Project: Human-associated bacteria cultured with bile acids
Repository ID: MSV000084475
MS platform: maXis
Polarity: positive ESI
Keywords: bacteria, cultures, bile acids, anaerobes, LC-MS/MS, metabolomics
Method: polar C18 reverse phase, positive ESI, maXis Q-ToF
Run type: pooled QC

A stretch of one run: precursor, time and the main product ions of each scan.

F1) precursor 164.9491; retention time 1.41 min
mz = [83.063,84.959,95.048,96.996,103.054,104.958,120.079,122.020,123.097,134.981,136.037,141.969,142.967];
intensity = [10,100,10,10,8,11,18,6,10,8,7,11,8];

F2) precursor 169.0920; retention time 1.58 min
mz = [80.945,84.961,86.023,86.962,98.954,102.967,116.964,123.055,139.121,158.930];
intensity = [22,100,16,8,9,25,9,11,6,10];

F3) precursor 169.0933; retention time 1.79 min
mz = [84.958,87.954,88.975,102.968,105.992,115.970,122.082,124.030,133.984,143.990,151.989,160.046];
intensity = [100,11,10,9,10,13,8,10,17,14,10,8];

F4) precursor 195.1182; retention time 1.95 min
mz = [82.011,84.956,91.989,107.048,122.969,124.015,124.110,132.902,134.948,135.045,136.047,136.094,136.933,149.104,152.953,162.902,168.924,170.909,174.973,186.018,192.984];
intensity = [11,13,5,76,8,8,8,11,12,100,8,7,22,10,8,11,8,9,7,5,6];

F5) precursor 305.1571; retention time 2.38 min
mz = [84.080,84.959,96.926,102.971,127.095,131.014,136.930,143.931,158.924,186.936,197.020,198.906,207.015,209.067,209.913,222.948,229.050,233.995,234.881,238.955,239.888,239.939,244.926,250.945,258.912,263.903,265.900,285.105,286.193,293.079,305.154];
intensity = [16,29,10,6,4,6,7,10,6,8,12,6,8,7,8,9,9,7,8,10,11,10,7,10,10,6,10,12,5,5,100];

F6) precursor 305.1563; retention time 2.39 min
mz = [84.079,85.081,85.963,87.101,110.063,126.969,130.047,131.002,133.012,175.077,178.889,179.009,179.030,196.937,200.151,205.034,216.960,221.112,221.916,222.900,223.068,226.887,228.925,236.014,238.121,245.868,246.957,252.889,261.149,261.965,264.904,269.186,285.056,286.844,296.989,305.154];
intensity = [16,10,6,7,10,7,6,9,7,10,6,10,9,14,11,6,6,7,6,11,8,9,11,14,8,5,9,10,13,8,7,11,7,5,8,100];

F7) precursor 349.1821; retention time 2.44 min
mz = [84.082,99.021,118.980,122.073,129.103,137.071,140.064,148.902,150.063,154.114,158.931,160.926,170.949,179.074,186.922,192.911,208.964,209.938,227.958,245.893,266.911,266.972,267.060,268.875,269.010,270.926,287.028,293.191,301.103,304.972,307.900,309.964,318.992,322.185,329.211,349.180];
intensity = [7,9,6,6,8,10,8,11,6,10,7,9,7,10,6,7,8,8,7,10,9,10,12,7,6,7,7,9,7,6,10,6,9,9,6,100];

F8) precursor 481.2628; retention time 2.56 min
mz = [84.081,86.094,125.991,129.095,130.067,141.027,178.936,195.099,257.131,275.166,284.072,285.864,289.946,299.093,307.848,312.916,317.001,325.959,327.053,332.881,336.883,363.786,370.886,382.777,387.760,403.079,405.207,414.120,444.220,468.829,481.261];
intensity = [9,18,5,8,4,7,6,8,8,6,7,7,8,6,8,17,10,6,8,8,4,4,8,8,10,7,6,4,5,5,100];

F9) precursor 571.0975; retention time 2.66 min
mz = [279.090,293.013,301.073,302.075,303.071];
intensity = [6,15,100,15,5];

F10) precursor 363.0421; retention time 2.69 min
mz = [83.062,84.959,102.021,135.120,140.068,154.941,156.004,165.017,171.081,180.042,195.974,198.977,212.891,225.105,260.949,271.092,274.891,278.018,279.021,284.990,286.051,292.981,301.072,303.071,310.996,314.876,317.037,322.071,326.924,331.019,335.050,335.153,337.047,344.053,353.058,355.069];
intensity = [21,18,18,20,17,21,26,15,17,19,15,21,14,18,17,30,21,16,19,18,17,17,29,27,15,15,55,16,26,26,100,21,33,16,59,17];

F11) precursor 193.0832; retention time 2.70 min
mz = [83.941,90.027,97.935,99.001,107.049,107.929,135.043,136.043,149.935,164.028,172.933,181.133,188.974,189.995];
intensity = [7,7,10,6,64,9,100,10,6,6,7,5,11,6];

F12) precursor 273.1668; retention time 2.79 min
mz = [79.036,84.958,92.048,94.056,95.085,108.043,109.047,110.056,114.916,116.986,123.086,126.964,140.013,142.969,147.035,152.021,156.010,157.014,158.927,174.955,176.936,184.861,186.923,190.946,206.929,211.037,223.082,223.904,224.922,229.024,235.931,244.919,250.940,254.239,267.014,273.166];
intensity = [8,35,45,9,9,57,21,9,8,9,10,9,11,9,9,10,83,19,8,8,8,12,14,13,11,10,10,11,12,10,17,13,19,9,10,100];

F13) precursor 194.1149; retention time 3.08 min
mz = [76.019,77.037,84.959,100.079,100.909,107.049,108.048,129.994,135.001,135.043,136.049,149.001,153.021,154.076,159.091,160.987,168.915,171.058,172.928,194.118];
intensity = [11,10,5,8,5,96,8,7,8,100,21,8,10,6,9,6,10,6,14,18];

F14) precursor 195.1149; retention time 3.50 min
mz = [94.027,107.047,108.050,128.061,131.918,135.045,136.045,136.110,144.915,149.065,155.972,161.956,168.033,179.121,181.080,189.971];
intensity = [6,34,7,5,7,100,6,7,7,5,5,8,6,6,5,7];

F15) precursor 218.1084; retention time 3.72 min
mz = [84.958,88.951,94.900,97.990,100.047,116.002,116.998,119.074,130.999,134.001,135.115,136.993,172.039,184.079,202.079,203.085,204.087,215.020,215.086,216.100,218.109];
intensity = [14,7,11,11,8,8,8,8,7,6,7,7,7,6,11,100,6,7,19,9,92];

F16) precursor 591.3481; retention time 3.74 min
mz = [91.051,105.069,170.078,218.112,233.134,256.908,278.189,279.194];
intensity = [5,6,4,7,21,4,100,24];

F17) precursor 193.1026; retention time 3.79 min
mz = [77.037,84.959,107.049,110.007,115.053,120.045,132.906,135.043,148.983,162.104,164.054,165.069,167.076,170.046,178.076,179.101,186.938,189.069,190.077,191.043,191.086];
intensity = [5,13,25,5,6,6,6,86,6,6,5,17,6,6,15,4,6,20,26,5,100];

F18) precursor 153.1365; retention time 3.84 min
mz = [77.040,84.960,96.080,97.074,105.070,113.057,125.104,128.063,133.017,134.939,140.960,153.139];
intensity = [8,9,13,9,7,9,17,9,7,12,6,100];

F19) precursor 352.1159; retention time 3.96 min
mz = [84.079,89.990,90.976,100.970,128.950,131.052,151.036,157.085,166.124,199.956,206.926,213.033,216.879,219.964,229.922,249.968,251.921,262.934,292.983,298.984,302.975,306.070,309.050,311.069,312.913,324.085,334.103,335.099,346.244,352.114];
intensity = [6,9,7,8,9,9,7,8,6,8,7,6,6,9,9,5,8,6,5,9,5,8,10,8,8,9,25,7,7,100];

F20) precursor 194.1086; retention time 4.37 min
mz = [98.061,105.032,107.048,119.087,120.020,128.064,131.932,135.043,136.049,137.901,143.056];
intensity = [4,6,33,5,5,6,5,100,14,4,5];

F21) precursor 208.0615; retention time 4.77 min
mz = [96.042,98.059,113.070,133.017,143.036,145.003,150.065,180.083,183.105,186.939,195.040];
intensity = [43,52,49,38,38,25,47,42,100,57,35];

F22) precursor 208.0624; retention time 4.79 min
mz = [84.959,96.969,105.069,107.001,113.990,121.069,123.091,137.021,138.077,149.059,151.036,182.050,182.101,184.106,196.111];
intensity = [100,22,23,24,34,24,25,22,25,17,32,18,13,19,25];

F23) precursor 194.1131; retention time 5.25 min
mz = [77.039,83.931,85.062,91.055,107.048,108.053,120.079,122.055,135.044,136.048,137.958,172.940,178.024,178.938,194.115];
intensity = [7,9,5,8,49,6,5,7,100,7,5,8,5,7,14];

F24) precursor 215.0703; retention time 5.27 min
mz = [84.956,121.016,128.060,158.928,180.900,181.167,184.111,188.915,190.045,212.106];
intensity = [27,64,50,35,39,29,100,33,90,36];

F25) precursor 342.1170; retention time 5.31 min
mz = [160.107,268.097,269.102,286.107,305.087,314.085,316.087,319.108,328.099,333.113,334.099,339.126,340.133,342.118];
intensity = [4,100,19,10,14,28,5,9,40,15,5,8,12,66];

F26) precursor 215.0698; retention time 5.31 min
mz = [84.956,84.996,103.005,113.966,116.974,119.005,122.017,127.052,139.023,141.971,156.070,167.073,168.946,178.902,184.112,185.113,189.933,190.048,195.058,195.107,197.780,199.052,201.049,204.066,212.108,213.111];
intensity = [7,51,41,5,9,7,5,6,5,9,8,5,9,5,56,9,11,21,9,8,6,13,8,24,100,25];

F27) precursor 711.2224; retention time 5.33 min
mz = [336.121,398.092,399.096,416.102,417.105];
intensity = [17,70,11,100,19];

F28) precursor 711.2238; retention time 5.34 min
mz = [336.120,388.073,398.091,399.098,416.101,417.104];
intensity = [20,4,66,15,100,20];

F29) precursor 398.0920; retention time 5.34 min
mz = [83.059,240.071,258.078,268.096,269.099,276.092,280.063,281.064,292.086,294.100,298.078,299.076,310.074,316.086,317.089,328.087,334.097,335.097,336.118,337.123,338.126,342.065,346.095,347.096,352.105,360.073,370.058,378.092,388.069,398.092];
intensity = [5,11,14,28,5,24,26,6,5,13,35,4,7,61,17,17,100,29,42,21,7,7,20,4,6,7,10,5,13,51];

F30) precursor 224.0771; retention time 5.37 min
mz = [84.999,90.974,97.074,113.963,115.955,119.958,123.112,131.973,134.069,136.108,140.964,141.935,143.069,159.943,165.970,184.115,185.115,190.048,191.026,194.983,212.107,213.112];
intensity = [52,100,39,53,40,41,45,61,64,59,53,44,33,32,67,39,61,61,64,47,41,43];

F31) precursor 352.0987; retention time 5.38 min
mz = [212.106,242.118,258.078,268.096,269.099,276.089,280.064,286.109,298.073,305.086,314.085,316.086,319.094,328.102,333.115,334.095,342.117];
intensity = [6,6,5,100,17,9,8,4,14,5,22,20,11,24,9,20,22];

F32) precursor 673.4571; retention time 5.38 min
mz = [244.926,252.910,262.922,336.121,337.126];
intensity = [5,5,12,100,29];

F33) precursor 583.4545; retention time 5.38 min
mz = [174.952,246.918,268.123,270.314,271.317,272.329,274.311,336.120,336.880,337.116,344.056,368.850,378.108,382.851,398.083,402.045,416.108,427.757,475.973,512.996,527.249,554.188,558.010];
intensity = [6,7,7,100,49,6,5,54,6,6,8,9,8,10,5,8,4,4,6,4,7,4,6];

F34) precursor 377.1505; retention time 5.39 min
mz = [308.092,336.120,337.126];
intensity = [10,100,18];

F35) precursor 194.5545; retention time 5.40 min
mz = [82.981,84.959,84.996,86.977,98.058,103.005,107.047,108.052,121.020,128.057,135.043,136.053,137.051];
intensity = [10,9,5,5,5,6,24,6,7,4,100,8,5];

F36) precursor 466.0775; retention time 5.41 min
mz = [81.032,82.063,153.136,250.177,251.937,265.866,280.875,298.070,303.136,314.095,334.088,335.912,336.119,337.115,373.089,385.175,406.914,407.222];
intensity = [4,5,11,5,5,6,8,5,4,6,5,5,100,22,6,4,6,5];

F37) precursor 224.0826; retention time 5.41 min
mz = [113.963,131.971,138.973,141.956,151.974,156.078,160.930,177.956,181.982,184.114,190.046,199.054,204.064,212.107,213.066];
intensity = [100,24,21,18,12,18,18,20,20,15,28,21,60,40,25];

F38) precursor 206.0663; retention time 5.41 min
mz = [84.998,95.049,103.007,121.015,125.984,127.051,139.030,160.919,180.070,184.111,185.115,196.111,204.133];
intensity = [36,10,17,19,14,16,8,8,8,100,10,20,9];

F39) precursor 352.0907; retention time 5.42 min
mz = [212.106,268.097,269.101,276.090,280.064,286.107,294.104,298.077,305.079,314.086,316.086,319.096,328.103,333.112,334.096,335.105,342.117];
intensity = [5,100,18,7,13,9,7,19,6,26,20,17,43,16,29,5,41];

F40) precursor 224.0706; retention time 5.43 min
mz = [84.959,84.994,103.007,111.977,112.042,113.965,119.050,133.980,136.958,142.966,149.028,157.088,160.006,168.970,181.043,186.097,199.993,211.030,212.065,212.105,215.071];
intensity = [24,28,20,26,28,100,35,20,24,25,50,33,41,49,39,41,22,28,28,79,32];
